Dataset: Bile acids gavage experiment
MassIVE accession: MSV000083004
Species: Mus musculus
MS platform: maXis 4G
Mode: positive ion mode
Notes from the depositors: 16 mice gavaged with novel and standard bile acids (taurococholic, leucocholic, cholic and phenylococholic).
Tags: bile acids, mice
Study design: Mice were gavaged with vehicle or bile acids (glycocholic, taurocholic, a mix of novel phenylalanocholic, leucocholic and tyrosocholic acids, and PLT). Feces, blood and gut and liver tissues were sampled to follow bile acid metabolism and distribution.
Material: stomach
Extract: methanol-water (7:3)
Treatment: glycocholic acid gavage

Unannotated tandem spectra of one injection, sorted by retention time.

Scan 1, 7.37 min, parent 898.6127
104.1082 = 14.4
466.3313 = 3.6
487.2795 = 13.0
488.2824 = 3.1
546.3509 = 100.0
547.3499 = 30.0
548.3518 = 4.1
572.3578 = 3.4

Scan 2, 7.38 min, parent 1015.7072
104.1080 = 7.1
184.0732 = 8.1
532.3775 = 3.1
546.3546 = 10.6
547.3539 = 7.4
548.2876 = 6.0
550.3840 = 100.0
551.3852 = 24.3
552.3918 = 7.3
572.3677 = 4.9

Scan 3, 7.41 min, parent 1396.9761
466.3259 = 100.0
467.3293 = 19.1
468.3339 = 3.9
524.3723 = 3.7
931.6442 = 12.2
932.6502 = 6.9

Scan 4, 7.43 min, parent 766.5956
135.0021 = 3.8
142.0339 = 4.9
155.0126 = 3.8
184.0736 = 4.5
294.3129 = 30.5
295.3156 = 8.5
312.3260 = 12.8
313.3306 = 7.1
346.2668 = 4.0
392.2861 = 6.4
413.2798 = 3.8
423.2781 = 4.6
448.3095 = 16.4
449.3261 = 4.1
466.2524 = 3.6
466.3240 = 100.0
467.3310 = 37.9
468.3334 = 9.7

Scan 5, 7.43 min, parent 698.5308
184.0709 = 9.5
344.2553 = 3.4
345.2352 = 6.6
346.2703 = 100.0
347.2451 = 6.5
347.2769 = 20.7
348.2746 = 8.5
375.2491 = 23.2
376.2508 = 6.7

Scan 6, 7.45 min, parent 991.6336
104.1052 = 5.2
106.0483 = 6.5
228.0242 = 3.3
294.3156 = 5.9
312.3216 = 5.8
341.2971 = 9.3
342.3043 = 6.9
466.3258 = 100.0
467.3271 = 22.6
468.3377 = 8.8
508.2846 = 3.9
508.3104 = 3.9
508.3799 = 6.5
524.3692 = 25.9
525.3711 = 7.3
526.3170 = 11.1
530.3439 = 5.5
546.3502 = 5.9

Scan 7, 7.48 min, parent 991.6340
86.0904 = 3.5
88.0447 = 3.4
106.0503 = 4.1
251.2756 = 3.8
341.3066 = 11.0
421.2668 = 3.8
424.2789 = 3.6
448.3282 = 7.3
466.3272 = 100.0
467.3328 = 37.7
468.3282 = 4.2
508.3668 = 19.1
518.3267 = 3.6
524.3680 = 16.2
525.3861 = 6.8
526.3096 = 10.9
527.3218 = 6.8
530.3527 = 14.6

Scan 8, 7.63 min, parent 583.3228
109.1046 = 12.7
124.9390 = 7.5
137.1341 = 5.7
152.1508 = 6.0
155.0097 = 100.0
181.0799 = 5.6
182.8996 = 5.9
184.8950 = 7.5
205.1043 = 5.6
221.1166 = 6.6
247.9499 = 5.8
253.1031 = 8.1
267.2683 = 8.5
303.2942 = 5.5
308.2269 = 6.6
341.3024 = 24.3

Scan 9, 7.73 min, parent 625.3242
95.0908 = 6.7
176.9886 = 8.7
184.0760 = 13.6
195.0010 = 6.3
203.0559 = 9.1
265.0053 = 52.5
283.0185 = 100.0
341.3027 = 81.9
342.3070 = 15.6
357.0538 = 22.9
443.2517 = 34.0
444.2587 = 9.5
461.2633 = 19.3
540.0070 = 6.8
622.0292 = 43.2
623.0291 = 17.7
623.3162 = 80.3
625.3270 = 6.2

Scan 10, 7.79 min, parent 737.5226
245.2246 = 12.9
263.2372 = 32.0
264.2383 = 10.8
313.0965 = 10.3
337.2764 = 9.1
377.2625 = 92.1
378.2680 = 100.0
379.2685 = 86.7
380.2720 = 22.9
383.1971 = 11.2
383.2442 = 48.5
383.7441 = 26.3
384.2388 = 28.6
384.7390 = 12.5
411.2016 = 24.6
412.2120 = 10.5
413.1962 = 14.7
425.2114 = 10.6

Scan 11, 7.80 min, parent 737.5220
184.0722 = 26.1
245.2231 = 10.1
263.2357 = 44.5
264.2381 = 8.4
337.2733 = 14.1
377.2657 = 67.7
378.2677 = 100.0
379.2710 = 79.0
380.2706 = 24.9
381.2705 = 8.1
383.2434 = 52.8
383.7440 = 29.4
384.2447 = 28.3
384.7418 = 13.0
409.1808 = 5.4
411.2021 = 26.0
412.2061 = 10.2
413.2020 = 8.6

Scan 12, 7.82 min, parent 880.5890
106.0490 = 20.8
155.0117 = 13.4
184.0733 = 14.0
260.0520 = 17.0
267.2658 = 6.5
341.3020 = 100.0
342.3055 = 32.6
354.2924 = 7.1
360.0141 = 4.9
411.1962 = 8.5
421.2651 = 43.1
422.2768 = 6.7
479.1889 = 6.5
479.3318 = 5.1
508.3029 = 22.3
509.3152 = 7.4
526.3152 = 56.3
527.3066 = 14.8

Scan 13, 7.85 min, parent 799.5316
90.9776 = 4.1
184.0749 = 16.8
185.0795 = 3.5
219.0499 = 3.5
377.2625 = 100.0
378.2684 = 31.0
379.2638 = 3.8
399.2472 = 5.0
411.2100 = 9.0
445.1909 = 3.4
445.2555 = 4.3
447.2400 = 6.0

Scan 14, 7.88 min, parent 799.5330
184.0736 = 19.8
251.0557 = 3.1
263.2357 = 3.5
313.0843 = 4.2
377.2651 = 100.0
378.2681 = 15.9
379.2757 = 3.9
411.1967 = 5.1
445.2513 = 3.8
447.1870 = 3.1
447.2446 = 6.4

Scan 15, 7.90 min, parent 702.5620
184.0728 = 100.0
185.0761 = 4.4
347.1946 = 42.7
348.1926 = 9.9
348.2836 = 88.5
349.2507 = 3.9
349.2863 = 18.6
377.2643 = 54.7
378.2664 = 10.8

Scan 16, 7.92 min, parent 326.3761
184.2055 = 10.2
186.2205 = 79.2
187.2251 = 7.5
326.3751 = 100.0

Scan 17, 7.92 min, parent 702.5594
184.0724 = 100.0
341.3022 = 3.6
347.1939 = 35.8
348.1965 = 11.1
348.2862 = 86.6
349.2218 = 5.3
349.2870 = 22.5
350.2852 = 4.0
377.2162 = 4.4
377.2640 = 19.0
378.2689 = 4.6

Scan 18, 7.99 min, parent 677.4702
86.0623 = 4.5
124.0449 = 4.0
137.8333 = 4.8
177.0513 = 3.6
184.0724 = 15.3
233.9707 = 4.3
247.1299 = 3.8
255.1191 = 4.1
275.1588 = 4.0
305.1443 = 4.1
305.9750 = 4.0
323.1921 = 100.0
324.2007 = 14.7
377.2607 = 10.7
398.9367 = 3.9
435.2149 = 4.1
459.2838 = 5.1
642.4272 = 4.2

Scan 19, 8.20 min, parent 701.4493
184.0731 = 47.8
373.2101 = 100.0
374.2124 = 20.0

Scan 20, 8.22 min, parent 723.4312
147.1064 = 3.6
184.0727 = 43.0
185.0744 = 4.4
227.1225 = 3.1
309.1329 = 4.2
373.1536 = 3.3
373.2111 = 100.0
374.1207 = 3.3
374.2122 = 21.3
375.2126 = 3.8
394.2918 = 19.0
395.1583 = 4.5
395.2924 = 6.2
579.5316 = 3.2

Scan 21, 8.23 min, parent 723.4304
184.0730 = 35.7
185.0806 = 3.4
365.1615 = 4.2
373.1590 = 3.2
373.2094 = 100.0
374.2128 = 24.2
389.2244 = 3.0
392.2898 = 3.3
393.1487 = 3.1
394.2949 = 9.6
395.2993 = 6.2
577.4980 = 3.3

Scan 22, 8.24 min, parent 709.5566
184.0731 = 13.5
351.2291 = 7.6
353.2648 = 100.0
354.2686 = 11.4
355.2693 = 4.4
378.2750 = 3.2
379.2788 = 91.7
380.2886 = 18.2
381.2812 = 7.7
382.1704 = 4.0

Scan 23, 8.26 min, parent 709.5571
184.0694 = 4.1
351.2254 = 4.0
353.2635 = 100.0
354.2675 = 24.3
379.2794 = 82.8
380.2845 = 21.8
381.2870 = 3.2

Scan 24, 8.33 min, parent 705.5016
184.0714 = 72.4
185.0742 = 11.1
295.1460 = 3.5
349.2090 = 100.0
349.2714 = 6.9
350.2135 = 21.8
350.2706 = 5.2
351.1642 = 3.1
351.2376 = 6.8
353.2635 = 51.9
354.2713 = 5.2
361.1596 = 5.1
379.2790 = 53.1
380.2791 = 4.3
703.4599 = 5.8

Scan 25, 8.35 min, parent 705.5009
181.0846 = 4.6
184.0728 = 80.1
264.2512 = 3.1
349.1623 = 10.1
349.2109 = 100.0
349.2628 = 4.9
350.2094 = 20.7
351.1329 = 3.5
351.2124 = 7.2
353.2665 = 32.6
379.2768 = 46.8
380.2770 = 5.3
703.4841 = 6.1
705.4955 = 6.5

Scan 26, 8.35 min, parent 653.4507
109.1009 = 5.8
117.0370 = 18.2
123.0432 = 9.2
137.0602 = 5.7
140.0709 = 4.2
153.0904 = 4.7
223.0891 = 5.0
244.1222 = 7.1
266.2771 = 5.1
295.1104 = 13.2
297.1241 = 7.5
325.2056 = 10.6
335.1812 = 4.5
335.2133 = 5.2
349.2082 = 100.0
350.2103 = 26.5
351.1339 = 5.4
353.2621 = 8.8

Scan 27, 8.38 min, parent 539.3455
102.0957 = 7.4
104.1033 = 4.9
121.0563 = 6.4
149.1278 = 5.4
172.1014 = 4.9
184.0737 = 6.8
209.0772 = 12.2
209.1206 = 6.1
236.1283 = 6.0
251.1314 = 4.9
253.0344 = 6.5
257.2593 = 5.6
301.1174 = 12.9
409.2782 = 7.7
466.2759 = 7.1
483.2553 = 7.2
521.3397 = 11.2
539.3500 = 100.0

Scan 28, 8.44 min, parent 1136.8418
597.4957 = 4.2
721.4664 = 8.1
722.4838 = 3.9
747.4958 = 3.4
778.5400 = 9.6
780.5500 = 100.0
781.4736 = 4.3
781.5567 = 39.6
782.5717 = 17.3
783.5640 = 7.8
804.5338 = 5.2
806.5656 = 7.3
807.5631 = 3.2
808.5922 = 3.1
830.5760 = 3.0

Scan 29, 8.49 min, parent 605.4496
104.1057 = 4.9
131.0859 = 3.9
135.1085 = 6.1
184.0732 = 25.2
263.0891 = 4.3
325.2130 = 100.0
326.1892 = 5.7
326.2106 = 7.4
331.2697 = 3.9
342.3042 = 9.2
391.2504 = 6.2
425.4013 = 4.5
452.2536 = 14.6
603.4100 = 3.9

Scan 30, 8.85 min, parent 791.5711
86.0986 = 4.5
124.9992 = 5.8
133.0828 = 7.7
137.0520 = 3.6
146.9830 = 12.9
147.0961 = 3.7
161.1137 = 5.9
177.1139 = 7.6
180.1063 = 4.8
184.0734 = 100.0
185.0767 = 12.8
213.1095 = 4.2
606.5547 = 3.9
607.5008 = 5.8
608.5092 = 5.4
731.4940 = 16.0
732.5020 = 4.6
732.5480 = 3.7

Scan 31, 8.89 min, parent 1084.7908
146.9740 = 5.4
158.9682 = 4.9
274.6978 = 4.9
380.1923 = 4.8
597.4788 = 6.0
686.5568 = 6.3
721.4921 = 18.8
780.5524 = 100.0
781.5575 = 58.1
782.5526 = 8.0
783.5538 = 7.5
826.5524 = 4.8
1084.7811 = 14.4

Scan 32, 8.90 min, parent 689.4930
107.0897 = 4.0
121.1040 = 3.9
181.0905 = 3.9
184.0726 = 67.8
185.0752 = 11.2
195.0959 = 7.1
208.1014 = 3.8
239.2333 = 4.4
317.2065 = 7.6
327.2184 = 7.8
333.2394 = 4.0
353.1547 = 4.5
353.2276 = 36.3
405.2199 = 3.9
409.2521 = 15.5
410.2567 = 9.9
687.4730 = 13.5
689.4940 = 100.0

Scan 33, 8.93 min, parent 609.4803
104.1057 = 12.8
164.8988 = 6.0
166.1346 = 6.0
184.0706 = 28.3
184.8851 = 11.1
185.0798 = 5.7
236.0993 = 5.9
238.1151 = 6.3
283.2616 = 9.1
284.2638 = 7.2
285.0102 = 5.7
327.2263 = 100.0
328.2280 = 17.8
358.3148 = 6.0
436.3617 = 6.0
503.3410 = 6.2
606.4471 = 8.3
607.4560 = 11.8

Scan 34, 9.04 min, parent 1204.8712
184.0698 = 8.3
270.9686 = 3.8
396.1414 = 4.1
767.0146 = 4.5
779.5565 = 4.1
780.5461 = 100.0
781.5450 = 36.4
782.5686 = 10.9
783.5842 = 4.9
806.5619 = 4.7
829.5239 = 4.2
830.5479 = 4.1

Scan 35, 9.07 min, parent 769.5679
164.0020 = 7.3
184.0727 = 100.0
185.0764 = 7.3
191.1228 = 8.8
200.1326 = 7.2
286.7221 = 7.6
385.2266 = 12.9
385.2679 = 20.6
423.2845 = 7.4
627.5429 = 20.1
628.5320 = 11.5
721.4630 = 10.9
758.5581 = 20.4
759.5845 = 13.0
766.5239 = 10.8
766.5665 = 10.2
767.5418 = 10.0
769.5593 = 13.9

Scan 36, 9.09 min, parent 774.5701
87.0440 = 10.0
89.0613 = 9.8
133.0851 = 8.1
137.0685 = 4.9
153.1280 = 7.6
163.1099 = 5.3
163.1512 = 5.3
173.1142 = 6.4
184.0746 = 100.0
185.0660 = 5.8
191.1284 = 6.8
203.1661 = 6.7
221.1375 = 6.3
270.2435 = 17.5
351.1427 = 5.4
385.2709 = 11.8
628.5118 = 13.8
629.5154 = 5.3

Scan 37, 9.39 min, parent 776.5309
86.0989 = 12.1
133.0840 = 5.1
146.9821 = 77.9
147.1020 = 9.8
159.1126 = 5.2
184.0744 = 100.0
185.0828 = 5.4
235.0985 = 5.3
270.9770 = 6.5
385.2704 = 8.6
575.5004 = 19.8
593.4482 = 15.4
595.4646 = 6.5
597.4288 = 5.6
597.4812 = 54.2
698.3993 = 5.3
721.4716 = 35.3
722.4847 = 6.8

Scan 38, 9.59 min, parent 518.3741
135.0067 = 4.1
249.0621 = 4.8
305.1278 = 28.7
306.1331 = 4.9
361.1904 = 100.0
362.1885 = 22.7
417.2517 = 33.3
418.2554 = 11.8
473.3184 = 6.9
474.3146 = 6.4

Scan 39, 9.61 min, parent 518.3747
135.0026 = 10.0
249.0690 = 12.8
305.1278 = 48.9
306.1324 = 7.3
361.1378 = 3.0
361.1912 = 100.0
362.1968 = 27.6
417.2512 = 29.7
418.2536 = 5.1
419.2459 = 4.0
473.3173 = 6.5
474.3206 = 4.0

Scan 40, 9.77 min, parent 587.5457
134.0073 = 5.0
135.0013 = 21.1
141.0908 = 5.2
154.0560 = 4.9
172.0729 = 6.9
179.1011 = 6.0
195.1017 = 5.2
200.9506 = 6.2
208.1050 = 5.2
245.0721 = 4.8
249.1219 = 4.9
261.0804 = 4.8
315.0170 = 5.0
333.2027 = 5.3
363.1796 = 5.0
529.4153 = 5.3
585.4224 = 6.5
587.5403 = 100.0

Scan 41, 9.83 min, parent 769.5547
109.1025 = 4.0
159.1158 = 4.3
164.0081 = 13.2
177.1098 = 8.0
184.0241 = 5.7
184.0730 = 100.0
185.0695 = 9.3
199.0896 = 7.1
213.1116 = 5.9
225.0643 = 4.3
239.0810 = 4.5
267.2678 = 4.8
341.3055 = 7.8
359.0325 = 6.4
624.4928 = 4.9
625.4951 = 9.4
627.5416 = 11.8
628.5352 = 6.4

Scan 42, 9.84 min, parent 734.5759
89.0610 = 5.0
124.0911 = 4.5
135.0031 = 5.2
145.1282 = 4.0
147.1006 = 11.1
184.0732 = 100.0
185.0780 = 9.5
193.0826 = 4.1
195.1008 = 3.9
205.1440 = 5.7
282.2880 = 11.7
345.1888 = 3.9
353.2846 = 4.5
463.2623 = 3.6
537.4828 = 3.7
554.5079 = 6.5
555.5206 = 4.6
572.5189 = 15.5

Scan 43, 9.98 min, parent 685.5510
133.0855 = 6.8
158.9530 = 4.9
163.0700 = 3.4
181.0780 = 4.9
191.1124 = 4.3
193.0799 = 4.3
217.0518 = 3.6
217.1001 = 3.7
235.0933 = 6.7
271.1089 = 5.3
279.1274 = 3.4
295.1490 = 3.4
317.2070 = 100.0
318.2070 = 30.1
371.1725 = 3.5
423.1956 = 6.1
439.2508 = 4.0
685.5477 = 51.8

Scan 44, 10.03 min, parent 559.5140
97.1000 = 6.0
103.0131 = 5.9
111.0812 = 5.7
123.0402 = 5.8
135.0011 = 17.5
141.1201 = 5.2
158.9691 = 6.0
163.0004 = 5.0
175.0297 = 5.1
176.0680 = 12.5
177.1616 = 4.9
247.1658 = 5.4
255.1165 = 7.5
287.1300 = 7.4
557.2863 = 8.1
559.5106 = 100.0

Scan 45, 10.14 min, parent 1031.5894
131.0734 = 5.9
158.9640 = 6.0
337.2713 = 12.5
365.1579 = 8.0
367.2157 = 8.5
369.2089 = 8.7
371.1663 = 6.2
433.2180 = 7.5
515.2391 = 6.5
518.7527 = 6.2
553.2660 = 6.5
618.5786 = 6.7
828.5532 = 13.2
963.6091 = 100.0
964.5223 = 6.3
964.6127 = 43.0
965.6089 = 15.7
985.5652 = 6.9

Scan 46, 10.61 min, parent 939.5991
115.0773 = 8.1
181.0853 = 9.1
216.9167 = 7.4
226.9491 = 23.5
237.0270 = 6.8
255.1273 = 5.8
314.2799 = 6.7
338.2816 = 7.9
343.0661 = 5.9
367.0131 = 6.0
391.1260 = 6.3
434.9892 = 6.4
468.2893 = 6.3
611.9307 = 7.7
725.5507 = 5.8
805.5563 = 6.5
807.5764 = 8.1
939.6029 = 100.0

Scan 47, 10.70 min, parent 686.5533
122.0356 = 5.0
123.0468 = 4.3
134.9988 = 7.6
175.0249 = 8.6
177.0485 = 6.4
177.1465 = 4.3
185.0722 = 4.4
235.1099 = 4.3
269.1300 = 4.3
270.1379 = 4.5
270.9761 = 6.3
297.1607 = 4.3
317.2090 = 100.0
318.2100 = 24.1
393.0409 = 4.4
617.5070 = 9.8
618.5195 = 5.4
686.5583 = 14.1

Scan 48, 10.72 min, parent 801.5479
135.0045 = 7.0
184.0785 = 6.2
211.0897 = 5.8
226.9496 = 5.8
237.1147 = 5.1
270.9775 = 5.5
336.9503 = 5.1
345.1754 = 6.4
373.2254 = 5.3
448.9406 = 6.2
462.8692 = 4.8
504.4134 = 5.1
515.2379 = 4.8
521.3203 = 9.8
522.3026 = 13.3
621.4887 = 11.2
745.5001 = 5.4
801.5400 = 100.0

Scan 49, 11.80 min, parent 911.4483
158.9625 = 15.1
181.0819 = 7.4
226.9518 = 100.0
227.9608 = 8.4
294.9415 = 10.5
295.1503 = 7.5
333.2192 = 4.8
415.1843 = 4.5
466.2768 = 4.5
479.3213 = 4.5
639.4398 = 6.0
639.5096 = 4.8
780.5406 = 5.2
907.6937 = 7.0
908.6998 = 8.3
908.7514 = 6.6
909.6385 = 5.9
909.6972 = 12.2

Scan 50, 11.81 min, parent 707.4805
193.0805 = 6.1
249.0598 = 4.6
277.1512 = 5.1
293.1663 = 4.3
333.2295 = 4.0
337.2678 = 7.2
359.2521 = 5.2
365.1553 = 4.8
405.1704 = 6.2
491.4424 = 4.0
495.2598 = 4.4
551.3384 = 11.8
607.3935 = 18.2
639.3878 = 4.9
639.4969 = 100.0
640.4968 = 30.5
641.5107 = 7.4
664.4628 = 5.3

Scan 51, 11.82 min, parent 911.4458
90.9771 = 3.7
137.0548 = 4.3
158.9656 = 12.0
179.0629 = 3.7
226.9517 = 100.0
227.9518 = 3.5
261.0704 = 3.7
292.9638 = 3.8
294.9315 = 9.3
299.0357 = 4.0
352.9012 = 3.7
359.1449 = 5.0
386.2720 = 3.5
401.1244 = 4.2
639.4979 = 10.1
640.4948 = 8.1
907.6985 = 8.7
909.7228 = 17.6

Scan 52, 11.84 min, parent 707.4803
90.9778 = 9.2
135.0080 = 6.2
217.1211 = 5.5
225.0714 = 9.1
226.9500 = 7.6
303.2319 = 6.9
337.2797 = 10.8
338.2592 = 5.3
345.1349 = 5.2
359.2448 = 8.2
437.1729 = 5.5
495.2292 = 5.5
496.2676 = 7.3
551.3272 = 11.3
607.3952 = 6.4
639.4960 = 100.0
640.4986 = 52.7
663.4601 = 10.9

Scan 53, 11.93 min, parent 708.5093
221.1165 = 7.6
251.1687 = 4.9
439.2105 = 12.0
495.2647 = 85.6
496.2704 = 17.7
497.2857 = 6.4
551.3267 = 100.0
552.3356 = 37.6
553.3312 = 8.0
607.3920 = 87.7
608.3936 = 33.4
609.3970 = 9.4
639.4996 = 22.4
640.4926 = 9.7
663.3820 = 4.8
663.4575 = 82.9
664.4539 = 20.3
665.4603 = 17.0

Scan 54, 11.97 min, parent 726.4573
685.4369 = 100.0
686.4400 = 45.9
687.4414 = 10.5

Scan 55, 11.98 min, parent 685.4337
317.2050 = 0.6
685.4370 = 100.0

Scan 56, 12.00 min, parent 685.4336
609.4100 = 0.7
685.4365 = 100.0

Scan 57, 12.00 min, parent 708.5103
439.2008 = 7.7
495.2663 = 62.5
496.2696 = 19.7
497.2655 = 5.1
551.3290 = 90.7
552.3309 = 31.3
553.3317 = 5.8
607.3115 = 3.3
607.3920 = 100.0
608.3958 = 33.8
609.3988 = 8.5
639.5047 = 4.6
663.4542 = 73.2
664.4589 = 34.9
665.4573 = 8.1

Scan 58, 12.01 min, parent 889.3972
90.9741 = 5.8
158.9645 = 51.9
160.0401 = 7.5
209.0749 = 5.5
209.1020 = 5.1
226.9509 = 100.0
227.9502 = 13.1
229.1457 = 7.7
293.1306 = 5.9
401.0138 = 5.4
413.0439 = 6.2
432.3501 = 5.3
685.4391 = 17.3
756.5610 = 5.4
757.5368 = 5.1

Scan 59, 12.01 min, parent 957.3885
158.9670 = 10.8
193.0829 = 5.7
226.9512 = 65.5
227.9456 = 5.8
237.1098 = 6.3
291.1286 = 5.5
291.1514 = 7.3
291.2014 = 5.0
292.1588 = 7.5
293.1340 = 15.2
293.1986 = 4.7
294.1389 = 8.5
294.1848 = 4.6
295.1527 = 100.0
297.1264 = 4.8
297.1638 = 6.7
685.4348 = 18.6
686.4257 = 6.0

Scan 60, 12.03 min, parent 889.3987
135.0049 = 6.9
136.0469 = 6.1
158.9655 = 34.0
181.0818 = 5.2
221.1155 = 5.7
225.0987 = 10.2
226.9516 = 100.0
227.1756 = 6.1
228.1214 = 8.2
229.1442 = 9.2
287.0574 = 5.9
545.4119 = 5.3
683.3401 = 5.2
685.4358 = 6.1
686.4473 = 8.2
756.5253 = 7.8

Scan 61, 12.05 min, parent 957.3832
158.9643 = 9.4
179.1122 = 4.3
195.0941 = 6.2
226.9515 = 100.0
237.1116 = 5.2
291.1889 = 5.4
292.2206 = 5.1
293.1048 = 5.1
293.1427 = 23.2
293.1667 = 16.0
294.9372 = 10.6
295.1505 = 82.7
296.1174 = 6.7
296.1566 = 23.9
297.1310 = 10.4
297.1685 = 5.4
300.9478 = 4.5
685.4352 = 15.7

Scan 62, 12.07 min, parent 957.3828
87.0425 = 5.6
193.0882 = 4.7
226.0760 = 5.1
226.9509 = 100.0
227.9538 = 7.2
235.0623 = 6.2
291.1201 = 9.2
293.1363 = 18.4
293.1713 = 19.7
294.9413 = 9.6
295.1507 = 78.3
296.1690 = 5.1
297.1202 = 7.5
297.2024 = 8.1
298.9719 = 5.9
311.0029 = 5.0
343.0300 = 4.9
685.4353 = 9.9

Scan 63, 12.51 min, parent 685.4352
121.1026 = 4.6
123.0434 = 4.3
181.0820 = 3.6
195.1017 = 4.4
197.0742 = 4.2
226.9509 = 9.8
245.1093 = 3.7
281.1379 = 3.8
293.0600 = 3.7
317.2030 = 5.8
333.0923 = 3.5
353.1530 = 5.6
382.1964 = 3.7
483.2554 = 5.8
615.4843 = 7.7
616.4948 = 7.0
617.4923 = 4.0
685.4366 = 100.0

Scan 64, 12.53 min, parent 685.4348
121.0600 = 6.1
135.0098 = 6.1
152.0422 = 5.4
192.1104 = 5.3
195.1025 = 15.3
198.0884 = 7.2
238.1487 = 7.0
251.1252 = 9.2
252.1310 = 5.4
253.1378 = 7.8
281.1429 = 6.1
293.1299 = 7.3
317.2121 = 7.5
353.1960 = 9.6
367.2159 = 10.0
485.2779 = 5.5
615.4955 = 16.5
685.4404 = 100.0

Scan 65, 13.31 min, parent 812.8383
158.9650 = 9.3
184.0722 = 100.0
186.0738 = 9.5
187.0822 = 6.5
208.0004 = 9.2
226.9509 = 63.7
336.9293 = 19.8
352.9099 = 8.8
362.9208 = 13.8
404.9124 = 25.7
430.9141 = 14.8
472.8969 = 40.6
474.9064 = 7.2
540.8851 = 45.3
541.8754 = 11.0
608.8897 = 15.2
809.5994 = 6.9
810.5974 = 17.6

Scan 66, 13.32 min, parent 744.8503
104.1123 = 5.8
123.0400 = 5.9
146.9766 = 5.0
158.9609 = 5.9
184.0741 = 18.2
200.9511 = 100.0
226.9509 = 32.1
265.0174 = 6.3
305.9897 = 5.3
336.9274 = 50.5
378.9202 = 10.3
385.2737 = 11.5
404.9112 = 13.3
446.9078 = 5.0
450.8279 = 5.1
472.9026 = 11.0
540.8826 = 5.5
605.5652 = 5.5

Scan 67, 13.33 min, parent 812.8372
158.9637 = 3.6
184.0726 = 100.0
185.0748 = 10.9
200.9525 = 11.5
207.9953 = 3.1
226.9493 = 19.4
336.9219 = 10.9
362.9230 = 4.0
404.9123 = 13.0
430.9220 = 3.3
472.9081 = 7.2
751.5184 = 3.4
